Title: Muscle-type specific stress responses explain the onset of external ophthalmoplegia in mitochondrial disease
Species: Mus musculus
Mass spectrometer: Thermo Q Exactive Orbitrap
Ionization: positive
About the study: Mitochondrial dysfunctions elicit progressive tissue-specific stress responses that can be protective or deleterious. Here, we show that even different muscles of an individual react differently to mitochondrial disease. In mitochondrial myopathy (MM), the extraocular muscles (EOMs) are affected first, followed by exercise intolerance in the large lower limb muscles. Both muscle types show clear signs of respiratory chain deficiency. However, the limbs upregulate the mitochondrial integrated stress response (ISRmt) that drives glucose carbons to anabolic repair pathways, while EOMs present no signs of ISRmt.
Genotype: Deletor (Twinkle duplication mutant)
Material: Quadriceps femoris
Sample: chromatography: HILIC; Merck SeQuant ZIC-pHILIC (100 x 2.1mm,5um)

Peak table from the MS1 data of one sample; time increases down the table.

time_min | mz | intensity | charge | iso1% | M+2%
14.45 | 162.132 | 2.6e5 | - | - | -
14.45 | 300.984 | 2.0e5 | 1 | 18 | -
14.45 | 244.141 | 1.9e5 | - | - | -
14.45 | 218.984 | 1.7e5 | - | - | -
14.45 | 212.106 | 1.5e5 | - | - | -
14.45 | 234.077 | 1.5e5 | - | - | -
14.45 | 196.170 | 1.4e5 | - | - | -
14.47 | 188.140 | 1.7e5 | - | - | -
14.63 | 246.156 | 2.3e5 | - | - | -
14.63 | 212.106 | 1.5e5 | - | - | -
14.65 | 61.040 | 9.4e5 | - | - | -
14.71 | 123.040 | 9.1e5 | 1 | 13 | -
14.71 | 137.046 | 5.3e5 | - | - | -
14.71 | 193.132 | 5.0e5 | 2 | 18 | -
14.71 | 139.123 | 3.2e5 | - | - | -
14.73 | 114.066 | 2.5e6 | - | - | -
14.79 | 83.060 | 1.7e6 | - | - | -
14.79 | 59.061 | 1.4e6 | - | - | -
14.81 | 104.071 | 1.9e6 | - | - | -
14.83 | 164.128 | 1.4e6 | 1 | 7 | -
14.85 | 59.061 | 1.4e6 | - | - | -
14.95 | 83.061 | 1.4e6 | - | - | -
14.95 | 147.106 | 2.8e5 | - | - | -
14.95 | 457.269 | 1.4e5 | - | - | -
14.96 | 247.179 | 6.4e5 | - | - | -
14.96 | 229.155 | 3.3e5 | 1 | 15 | -
14.96 | 290.171 | 2.0e5 | - | - | -
14.98 | 123.594 | 7.0e5 | - | - | -
15.00 | 83.060 | 2.4e6 | - | - | -
15.00 | 61.040 | 1.5e6 | - | - | -
15.00 | 246.192 | 4.1e5 | - | - | -
15.00 | 58.065 | 2.9e5 | - | - | -
15.00 | 212.104 | 1.7e5 | - | - | -
15.00 | 340.190 | 1.5e5 | - | - | -
15.02 | 293.219 | 2.4e6 | 1 | 14 | -
15.02 | 104.071 | 1.9e6 | - | - | -
15.02 | 129.102 | 1.7e6 | 1 | 7 | -
15.02 | 123.040 | 8.1e5 | - | - | -
15.02 | 148.110 | 5.3e5 | - | - | -
15.02 | 95.060 | 5.2e5 | 1 | 6 | -
